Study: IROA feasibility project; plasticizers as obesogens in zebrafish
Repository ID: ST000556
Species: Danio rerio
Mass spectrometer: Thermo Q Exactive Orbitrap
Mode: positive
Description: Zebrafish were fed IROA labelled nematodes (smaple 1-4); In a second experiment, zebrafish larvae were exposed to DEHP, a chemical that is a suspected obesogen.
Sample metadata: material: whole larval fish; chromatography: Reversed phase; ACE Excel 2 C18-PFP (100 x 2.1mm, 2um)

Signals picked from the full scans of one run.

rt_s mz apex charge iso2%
72 219.018 1.9e5 - -
72 110.012 1.9e5 - -
72 265.023 1.8e5 1 -
72 115.530 1.8e5 - -
72 190.964 1.8e5 - -
72 260.072 1.3e5 2 -
72 237.028 1.3e5 - -
72 185.985 1.3e5 - -
72 119.519 1.2e5 - -
72 201.006 1.1e5 - -
72 216.017 1.1e5 - -
72 170.977 1.0e5 - -
72 130.602 9.8e4 - -
72 85.510 7.3e4 - -
72 139.531 7.1e4 - -
72 113.020 6.6e4 - -
72 131.027 6.3e4 - -
72 205.029 6.1e4 - -
72 128.951 5.7e4 - -
72 260.197 5.3e4 - -
72 128.525 5.2e4 - -
72 227.011 4.9e4 - -
72 159.014 4.7e4 - -
72 242.998 4.6e4 - -
72 140.987 4.6e4 - -
72 133.061 1.7e5 - -
72 98.512 1.6e5 - -
72 104.022 1.1e5 - -
72 112.526 9.1e4 - -
72 92.026 8.1e4 - -
72 155.043 7.1e4 - -
72 176.092 6.2e4 - -
72 177.024 5.6e4 - -
72 126.536 5.4e4 - -
72 230.981 4.6e4 - -
72 515.143 1.0e5 2 -
72 277.102 7.1e4 - -
72 127.039 6.0e4 - -
73 212.102 2.7e5 1 -
73 219.098 1.4e5 - -
73 196.565 5.1e4 - -
73 145.049 4.9e4 - -
74 88.076 9.6e4 - -
74 329.080 1.3e5 1 -
74 143.039 6.3e4 - -
74 141.066 2.2e5 1 -
74 142.543 5.4e4 - -
74 119.038 5.4e4 - -
75 189.123 8.2e4 1 -
75 201.039 1.0e5 1 -
76 120.024 1.9e5 - -
76 189.087 9.6e4 - -
76 131.081 5.0e4 - -
76 159.113 2.2e5 1 -
76 273.154 1.7e5 - -
77 244.129 1.9e5 - -
77 236.110 9.3e4 1 -
77 265.137 8.6e4 1 -
77 115.050 1.7e5 - -
78 82.537 2.1e5 - -
78 227.086 3.5e5 1 -
78 162.998 3.0e5 - -
78 145.035 1.4e5 - -
79 233.124 7.2e4 - -
79 124.040 7.0e4 - -
79 82.537 2.0e5 - -
80 162.076 5.6e4 - -
80 102.535 5.0e4 - -
80 245.112 6.1e4 1 -
81 126.026 1.7e5 - -
81 114.518 1.2e5 - -
82 82.537 1.8e5 - -
82 79.520 9.7e4 - -
82 193.989 6.6e4 - -
83 236.110 5.5e4 1 -
84 273.154 1.0e5 - -
84 265.137 4.9e4 1 -
84 244.129 1.2e5 - -
84 125.515 3.8e5 - -
84 213.018 9.8e4 - -
84 232.012 9.7e4 - -
84 190.002 8.8e4 - -
84 146.029 7.5e4 - -
84 255.029 6.6e4 - -
85 130.050 1.7e5 1 -
85 88.039 1.3e5 - -
85 195.029 1.2e5 - -
85 137.525 1.0e5 - -
85 116.510 9.0e4 - -
85 116.034 8.5e4 - -
85 134.520 7.4e4 - -
85 229.118 5.7e4 - -
85 227.011 4.7e4 - -
86 136.062 1.2e5 1 -
86 167.041 3.3e5 2 -
86 107.070 1.0e5 - -
86 246.043 8.0e4 1 -
87 333.074 1.7e5 1 -
87 144.038 1.6e5 - -
87 291.116 1.0e5 - -
